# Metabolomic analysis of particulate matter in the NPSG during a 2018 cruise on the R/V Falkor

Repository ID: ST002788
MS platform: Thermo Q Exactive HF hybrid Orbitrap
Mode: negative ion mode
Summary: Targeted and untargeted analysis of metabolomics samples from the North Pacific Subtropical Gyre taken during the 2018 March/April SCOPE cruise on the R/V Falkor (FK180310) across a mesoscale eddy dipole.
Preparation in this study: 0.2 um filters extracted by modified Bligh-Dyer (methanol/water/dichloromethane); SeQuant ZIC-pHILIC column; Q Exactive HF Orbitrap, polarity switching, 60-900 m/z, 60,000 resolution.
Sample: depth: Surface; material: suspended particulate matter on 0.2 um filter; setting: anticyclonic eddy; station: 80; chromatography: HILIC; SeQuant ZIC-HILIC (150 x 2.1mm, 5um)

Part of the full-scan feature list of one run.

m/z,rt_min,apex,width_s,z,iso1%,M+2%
96.911,10.98,1.4e5,23,-,-,-
94.963,10.98,1.1e5,10,-,-,-
99.044,11.00,2.2e5,33,-,-,-
187.097,11.00,1.2e5,21,-,-,-
180.030,11.00,8.7e4,8,-,-,-
237.124,11.00,7.4e4,6,-,-,-
61.004,11.01,1.3e5,15,-,-,-
144.056,11.03,1.5e5,15,-,-,-
93.008,11.03,9.9e4,12,-,-,-
243.124,11.09,1.2e5,36,-,-,-
101.034,11.09,1.2e5,46,-,-,-
60.870,11.10,4.7e5,16,-,-,-
149.962,11.10,1.1e5,13,-,-,-
333.156,11.10,9.6e4,6,-,-,-
249.977,11.12,4.7e5,180,-,-,-
191.056,11.12,4.3e5,101,-,-,-
65.013,11.12,3.4e5,16,-,-,-
94.913,11.12,1.1e5,6,-,-,-
114.019,11.12,1.1e5,16,-,-,-
88.039,11.12,8.7e4,9,-,-,-
132.029,11.14,4.4e5,13,-,-,-
172.010,11.14,1.3e5,9,-,-,-
124.051,11.15,1.4e5,18,-,-,-
156.942,11.15,1.1e5,16,-,-,-
80.011,11.15,7.4e4,7,-,-,-
61.027,11.17,2.5e5,11,-,-,-
174.940,11.17,1.2e5,54,-,-,-
103.039,11.17,1.1e5,6,-,-,-
154.947,11.17,7.8e4,6,-,-,-
153.018,11.18,8.2e4,9,-,-,-
131.034,11.20,4.5e5,28,-,-,-
61.010,11.21,1.6e5,22,-,-,-
64.000,11.21,1.2e5,12,-,-,-
293.176,11.23,7.5e4,7,-,-,-
61.017,11.24,3.2e5,8,-,-,-
237.124,11.24,1.0e5,14,-,-,-
61.017,11.26,4.3e5,20,-,-,-
114.019,11.26,1.2e5,5,-,-,-
256.947,11.27,1.2e5,9,-,-,-
196.025,11.29,1.6e5,98,-,-,-
89.023,11.30,1.1e5,36,-,-,-
156.942,11.32,1.1e5,16,-,-,-
135.982,11.32,1.1e5,8,-,-,-
94.956,11.33,9.0e4,7,-,-,-
136.076,11.33,8.8e4,9,-,-,-
96.911,11.33,8.2e4,5,-,-,-
155.071,11.35,1.0e5,8,-,-,-
90.009,11.36,1.4e5,6,-,-,-
157.015,11.36,1.0e5,8,-,-,-
187.061,11.38,1.5e5,6,-,-,-
64.000,11.38,1.3e5,6,-,-,-
172.062,11.38,1.1e5,9,-,-,-
80.964,11.39,3.7e5,27,-,-,-
61.028,11.39,1.5e5,11,-,-,-
74.024,11.39,1.4e5,24,-,-,-
61.004,11.39,1.4e5,9,-,-,-
94.963,11.41,9.3e4,24,-,-,-
145.051,11.42,5.9e5,6,-,-,-
94.913,11.42,1.4e5,18,-,-,-
135.982,11.42,1.1e5,27,-,-,-
97.040,11.42,1.1e5,7,-,-,-
114.019,11.47,1.3e5,17,-,-,-
60.974,11.48,1.6e5,55,-,-,-
157.015,11.48,1.5e5,13,-,-,-
227.349,11.50,1.9e5,29,-,-,-
256.947,11.50,1.3e5,6,-,-,-
61.027,11.51,2.6e5,25,-,-,-
77.053,11.55,1.4e5,15,-,-,-
136.076,11.55,1.1e5,9,-,-,-
93.033,11.56,2.2e5,122,-,-,-
108.019,11.56,2.1e5,14,-,-,-
231.087,11.56,1.4e5,37,-,-,-
125.035,11.56,1.3e5,19,-,-,-
61.036,11.58,2.0e5,64,-,-,-
60.870,11.59,5.2e5,11,-,-,-
157.123,11.59,2.4e5,142,-,-,-
243.124,11.59,1.2e5,6,-,-,-
111.019,11.59,1.2e5,15,-,-,-
173.082,11.59,1.1e5,36,-,-,-
99.019,11.59,1.1e5,14,-,-,-
237.125,11.61,7.9e4,13,-,-,-
148.032,11.62,1.1e5,28,-,-,-
213.073,11.64,8.5e4,6,-,-,-
155.071,11.64,7.7e4,17,-,-,-
171.015,11.68,2.6e5,14,-,-,-
60.975,11.68,1.5e5,15,-,-,-
93.008,11.68,1.5e5,21,-,-,-
121.040,11.68,1.2e5,10,-,-,-
149.962,11.68,8.3e4,15,-,-,-
61.027,11.71,2.5e5,20,-,-,-
156.942,11.73,1.2e5,56,-,-,-
96.056,11.73,1.1e5,13,-,-,-
60.870,11.74,4.0e5,10,-,-,-
61.017,11.74,3.9e5,5,-,-,-
171.138,11.76,1.1e5,15,-,-,-
202.073,11.76,9.2e4,8,-,-,-
61.009,11.77,1.7e5,37,-,-,-
66.009,11.77,1.6e5,26,-,-,-
61.005,11.77,1.5e5,14,-,-,-
149.046,11.77,1.3e5,17,-,-,-
74.024,11.77,1.2e5,6,-,-,-
201.077,11.77,1.1e5,18,-,-,-
217.108,11.77,1.0e5,13,-,-,-
103.039,11.77,9.3e4,15,-,-,-
84.008,11.79,1.6e5,60,-,-,-
80.011,11.79,9.8e4,11,-,-,-
101.023,11.80,1.7e5,141,-,-,-
171.102,11.80,1.0e5,13,-,-,-
273.135,11.82,1.0e5,44,-,-,-
333.156,11.82,9.6e4,11,-,-,-
213.073,11.83,9.4e4,15,-,-,-
60.870,11.86,4.5e5,6,-,-,-
60.974,11.86,1.6e5,11,-,-,-
179.056,11.88,1.4e5,14,-,-,-
198.078,11.89,1.4e5,8,-,-,-
503.163,11.91,2.1e5,18,-,-,-
201.077,11.91,9.8e4,5,-,-,-
116.928,11.91,8.8e4,14,-,-,-
174.940,11.92,1.3e5,76,-,-,-
68.013,11.94,5.1e5,6,-,-,-
148.051,11.94,4.4e5,4,-,-,-
131.035,11.94,3.7e5,5,-,-,-
114.019,11.94,1.3e5,25,-,-,-
172.957,11.94,1.1e5,10,-,-,-
138.066,11.95,1.9e5,15,-,-,-
155.070,11.97,8.7e4,7,-,-,-
103.039,11.98,9.2e4,7,-,-,-
171.138,12.00,1.2e5,46,-,-,-
60.967,12.02,5.0e5,7,-,-,-
131.035,12.08,4.9e5,4,-,-,-
162.067,12.08,2.6e5,9,-,-,-
110.035,12.08,2.5e5,9,-,-,-
227.351,12.08,1.8e5,15,-,-,-
144.056,12.08,1.7e5,6,-,-,-
149.046,12.08,1.7e5,5,-,-,-
93.008,12.08,1.6e5,17,-,-,-
173.008,12.11,2.0e5,20,-,-,-
231.087,12.11,1.4e5,10,-,-,-
233.103,12.11,9.0e4,17,-,-,-
92.024,12.12,5.0e5,9,-,-,-
65.997,12.12,2.8e5,6,-,-,-
86.024,12.12,2.6e5,37,-,-,-
125.035,12.12,2.1e5,7,-,-,-
187.062,12.12,1.9e5,6,-,-,-
160.051,12.12,1.8e5,8,-,-,-
61.009,12.12,1.5e5,7,-,-,-
137.035,12.12,1.4e5,8,-,-,-
74.024,12.12,1.2e5,15,-,-,-
146.071,12.12,1.1e5,6,-,-,-
214.070,12.17,5.8e5,615,-,-,-
165.019,12.17,2.7e5,21,-,-,-
89.023,12.17,9.5e4,25,-,-,-
96.969,12.18,5.9e5,56,-,-,-
60.980,12.18,1.8e5,27,-,-,-
80.011,12.18,9.9e4,10,-,-,-
208.950,12.18,7.2e4,25,-,-,-
103.039,12.18,7.0e4,6,-,-,-
273.135,12.20,9.4e4,26,-,-,-
102.988,12.21,2.1e5,51,-,-,-
135.982,12.21,9.8e4,25,-,-,-
60.870,12.23,6.5e5,10,-,-,-
61.009,12.23,1.6e5,47,-,-,-
256.947,12.23,1.3e5,44,-,-,-
187.097,12.24,1.5e5,11,-,-,-
60.974,12.26,1.4e5,16,-,-,-
289.129,12.26,1.1e5,21,-,-,-
148.961,12.27,6.2e5,199,-,-,-
76.969,12.27,3.6e5,32,-,-,-
114.935,12.27,3.1e5,170,-,-,-
120.056,12.29,5.3e5,8,-,-,-
134.035,12.29,4.8e5,5,-,-,-
171.067,12.29,4.7e5,5,-,-,-
122.035,12.29,4.7e5,5,-,-,-
159.067,12.29,4.0e5,6,-,-,-
175.062,12.29,3.5e5,4,-,-,-
186.078,12.29,3.1e5,10,-,-,-
147.067,12.29,2.5e5,10,-,-,-
172.062,12.29,2.3e5,5,-,-,-
162.066,12.29,2.2e5,7,-,-,-
177.077,12.29,2.0e5,7,-,-,-
121.040,12.29,2.0e5,19,-,-,-
227.348,12.29,1.9e5,48,-,-,-
216.089,12.29,1.6e5,9,-,-,-
202.073,12.29,1.6e5,7,-,-,-
166.061,12.29,1.5e5,5,-,-,-
190.073,12.29,1.5e5,10,-,-,-
116.024,12.29,1.5e5,14,-,-,-
157.015,12.29,1.2e5,39,-,-,-
96.056,12.29,1.1e5,7,-,-,-
152.046,12.29,8.1e4,9,-,-,-
121.051,12.30,5.0e5,7,-,-,-
136.051,12.30,4.9e5,5,-,-,-
92.024,12.30,4.8e5,9,-,-,-
150.066,12.30,3.6e5,7,-,-,-
157.051,12.30,3.4e5,5,-,-,-
108.019,12.30,2.4e5,9,-,-,-
90.009,12.30,2.1e5,15,-,-,-
97.040,12.30,1.6e5,25,-,-,-
138.066,12.30,1.5e5,5,-,-,-
96.911,12.32,1.2e5,7,-,-,-
60.974,12.33,1.6e5,10,-,-,-
140.965,12.35,4.0e5,101,-,-,-
133.013,12.35,3.7e5,25,-,-,-
172.957,12.35,1.5e5,22,-,-,-
61.010,12.35,1.2e5,7,-,-,-
220.178,12.38,6.6e4,12,-,-,-
190.974,12.41,5.9e5,198,-,-,-
94.963,12.41,8.9e4,6,-,-,-
61.002,12.44,6.6e5,7,-,-,-
148.051,12.44,5.4e5,17,-,-,-
81.045,12.44,5.1e5,5,-,-,-
163.062,12.44,4.9e5,7,-,-,-
105.045,12.44,4.9e5,6,-,-,-
82.040,12.44,4.6e5,6,-,-,-
65.997,12.44,4.6e5,6,-,-,-
118.040,12.44,4.5e5,6,-,-,-
66.009,12.44,4.4e5,5,-,-,-
110.035,12.44,4.2e5,5,-,-,-
107.024,12.44,3.9e5,4,-,-,-
133.051,12.44,3.8e5,9,-,-,-
95.024,12.44,3.4e5,11,-,-,-
107.043,12.44,3.3e5,15,-,-,-
123.055,12.44,3.3e5,10,-,-,-
138.066,12.44,3.1e5,5,-,-,-
108.019,12.44,2.9e5,6,-,-,-
124.051,12.44,2.6e5,6,-,-,-
111.055,12.44,2.5e5,6,-,-,-
121.040,12.44,2.4e5,5,-,-,-
125.035,12.44,2.4e5,8,-,-,-
173.082,12.44,2.3e5,7,-,-,-
111.019,12.44,2.3e5,9,-,-,-
149.046,12.44,2.1e5,15,-,-,-
93.008,12.44,2.1e5,15,-,-,-
99.019,12.44,2.0e5,6,-,-,-
152.046,12.44,2.0e5,5,-,-,-
114.019,12.44,1.8e5,13,-,-,-
198.078,12.44,1.7e5,8,-,-,-
74.024,12.44,1.6e5,27,-,-,-
137.035,12.44,1.5e5,18,-,-,-
94.913,12.44,1.4e5,13,-,-,-
210.078,12.44,1.3e5,5,-,-,-
110.043,12.44,1.2e5,9,-,-,-
133.059,12.44,1.2e5,6,-,-,-
100.039,12.44,1.2e5,10,-,-,-
146.035,12.44,1.1e5,8,-,-,-
150.030,12.44,7.9e4,5,-,-,-
131.035,12.45,5.4e5,6,-,-,-
130.040,12.45,4.7e5,6,-,-,-
175.062,12.45,2.7e5,5,-,-,-
61.027,12.45,2.6e5,35,-,-,-
189.078,12.45,2.4e5,10,-,-,-
144.056,12.45,1.8e5,11,-,-,-
146.072,12.45,1.7e5,6,-,-,-
201.077,12.45,1.2e5,32,-,-,-
202.073,12.45,1.2e5,5,-,-,-
135.055,12.45,9.6e4,8,-,-,-
206.952,12.49,2.6e5,66,-,-,-
133.040,12.49,1.6e5,6,-,-,-
243.124,12.49,1.1e5,32,-,-,-
172.976,12.53,2.0e5,45,-,-,-
245.103,12.53,9.5e4,8,-,-,-
337.906,12.56,5.4e5,22,-,-,-
135.982,12.59,1.1e5,25,-,-,-
60.983,12.61,6.6e5,13,-,-,-
60.974,12.61,1.6e5,18,-,-,-
213.073,12.61,9.2e4,5,-,-,-
227.345,12.62,1.6e5,25,-,-,-
116.928,12.64,1.1e5,15,-,-,-
136.076,12.64,9.2e4,12,-,-,-
100.984,12.65,2.8e5,44,-,-,-
149.962,12.67,9.2e4,23,-,-,-
121.040,12.68,1.3e5,25,-,-,-
60.870,12.73,5.0e5,15,-,-,-
61.005,12.73,1.5e5,11,-,-,-
161.045,12.73,1.4e5,18,-,-,-
80.011,12.73,1.3e5,23,-,-,-
168.004,12.73,7.1e4,9,-,-,-
94.913,12.74,1.2e5,4,-,-,-
177.077,12.76,1.3e5,16,-,-,-
219.087,12.76,1.1e5,9,-,-,-
138.066,12.77,1.6e5,11,-,-,-
75.008,12.77,1.5e5,15,-,-,-
201.077,12.77,1.2e5,23,-,-,-
145.051,12.79,4.7e5,28,-,-,-
96.976,12.79,1.3e5,11,-,-,-
92.024,12.80,4.2e5,12,-,-,-
137.940,12.80,8.0e4,7,-,-,-
82.029,12.82,4.1e5,13,-,-,-
61.027,12.82,3.1e5,24,-,-,-
108.019,12.82,2.1e5,7,-,-,-
98.024,12.82,1.9e5,22,-,-,-
65.997,12.82,1.8e5,6,-,-,-
97.040,12.82,1.4e5,16,-,-,-
114.019,12.82,1.4e5,15,-,-,-
97.065,12.82,1.3e5,46,-,-,-
99.019,12.82,1.2e5,7,-,-,-
136.076,12.82,1.0e5,11,-,-,-
137.035,12.82,1.0e5,20,-,-,-
157.015,12.83,9.8e4,13,-,-,-
111.019,12.85,9.1e4,11,-,-,-
165.019,12.85,8.8e4,10,-,-,-
131.035,12.87,3.7e5,11,-,-,-
144.056,12.87,1.4e5,15,-,-,-
149.046,12.87,1.4e5,11,-,-,-
173.082,12.87,1.4e5,22,-,-,-
116.024,12.87,1.1e5,8,-,-,-
96.056,12.87,9.6e4,6,-,-,-
133.040,12.87,9.5e4,13,-,-,-
125.035,12.88,1.5e5,20,-,-,-
174.941,12.88,1.2e5,12,-,-,-
94.913,12.88,1.1e5,9,-,-,-
146.035,12.88,9.6e4,12,-,-,-
94.963,12.88,9.5e4,20,-,-,-
150.066,12.90,2.5e5,19,-,-,-
160.051,12.90,9.8e4,5,-,-,-
105.959,12.91,1.7e5,13,-,-,-
231.087,12.91,1.1e5,17,-,-,-
60.870,12.93,4.7e5,7,-,-,-
187.062,12.93,1.2e5,14,-,-,-
119.024,12.93,9.0e4,19,-,-,-
142.962,12.93,6.4e4,6,-,-,-
76.969,12.94,3.4e5,19,-,-,-
149.994,12.94,1.3e5,9,-,-,-
129.091,12.94,1.3e5,40,-,-,-
156.942,12.96,8.7e4,4,-,-,-
223.046,12.97,1.3e5,11,-,-,-
60.974,12.99,1.5e5,11,-,-,-
213.073,12.99,9.8e4,16,-,-,-
339.905,13.02,2.5e5,4,-,-,-
256.877,13.03,4.3e5,5,-,-,-
114.935,13.05,4.3e5,12,-,-,-
95.983,13.08,5.3e5,13,-,-,-
219.175,13.08,4.3e5,103,-,-,-
227.346,13.09,4.9e5,6,-,-,-
61.036,13.09,3.2e5,12,-,-,-
103.998,13.14,3.8e5,11,-,-,-
97.047,13.15,5.2e5,6,-,-,-
96.888,13.18,5.9e5,21,-,-,-
294.891,13.18,4.7e5,14,-,-,-
527.826,13.20,5.2e5,25,-,-,-
407.890,13.20,3.3e5,12,-,-,-
390.863,13.21,4.7e5,15,-,-,-
198.927,13.21,4.5e5,23,-,-,-
512.796,13.21,4.4e5,20,-,-,-
227.348,13.23,6.1e5,22,-,-,-
178.912,13.23,3.3e5,14,-,-,-
95.951,13.24,5.5e5,32,-,-,-
529.823,13.24,3.4e5,6,-,-,-
60.870,13.26,5.8e5,7,-,-,-
198.919,13.27,6.3e5,20,-,-,-
548.746,13.27,6.1e5,14,-,-,-
84.008,13.27,3.1e5,9,-,-,-
97.029,13.29,6.6e5,31,-,-,-
434.800,13.29,4.8e5,34,-,-,-
536.763,13.29,2.5e5,11,-,-,-
60.947,13.30,4.0e5,25,-,-,-
61.036,13.30,3.3e5,14,-,-,-
129.055,13.30,2.9e5,13,-,-,-
505.857,13.33,5.4e5,15,-,-,-
620.851,13.33,3.3e5,4,-,-,-
97.049,13.33,3.1e5,8,-,-,-
120.056,13.35,6.3e5,17,-,-,-
218.905,13.35,4.1e5,30,-,-,-
428.810,13.36,5.9e5,24,-,-,-
115.075,13.38,3.9e5,7,-,-,-
97.030,13.39,3.4e5,11,-,-,-
61.027,13.39,3.4e5,49,-,-,-
535.767,13.41,2.6e5,6,-,-,-
195.629,13.41,2.3e5,6,-,-,-
68.013,13.42,6.1e5,8,-,-,-
82.029,13.42,5.8e5,7,-,-,-
136.051,13.42,4.8e5,10,-,-,-
148.051,13.42,4.1e5,15,-,-,-
227.345,13.42,3.9e5,17,-,-,-
252.874,13.42,2.8e5,17,-,-,-
127.039,13.46,2.5e5,15,-,-,-
61.017,13.47,2.9e5,13,-,-,-
236.884,13.47,2.9e5,11,-,-,-
60.870,13.49,6.4e5,8,-,-,-
123.901,13.50,3.7e5,68,-,-,-
96.995,13.52,2.9e5,17,-,-,-
60.974,13.52,2.5e5,20,-,-,-
198.927,13.52,2.4e5,5,-,-,-
436.798,13.56,2.3e5,21,-,-,-
336.834,13.59,5.7e5,53,-,-,-
93.033,13.59,2.9e5,17,-,-,-
80.964,13.61,3.8e5,53,-,-,-
154.905,13.61,3.7e5,32,-,-,-
87.008,13.61,3.2e5,25,-,-,-
60.957,13.61,3.1e5,53,-,-,-
164.934,13.62,2.2e5,32,-,-,-
61.027,13.64,2.7e5,8,-,-,-
97.030,13.64,2.3e5,13,-,-,-
336.846,13.64,2.2e5,21,-,-,-
73.028,13.64,2.1e5,71,-,-,-
129.055,13.65,2.7e5,23,-,-,-
74.024,13.67,1.6e5,10,-,-,-
274.888,13.67,1.4e5,17,-,-,-
136.051,13.68,5.0e5,3,-,-,-
61.036,13.68,2.7e5,24,-,-,-
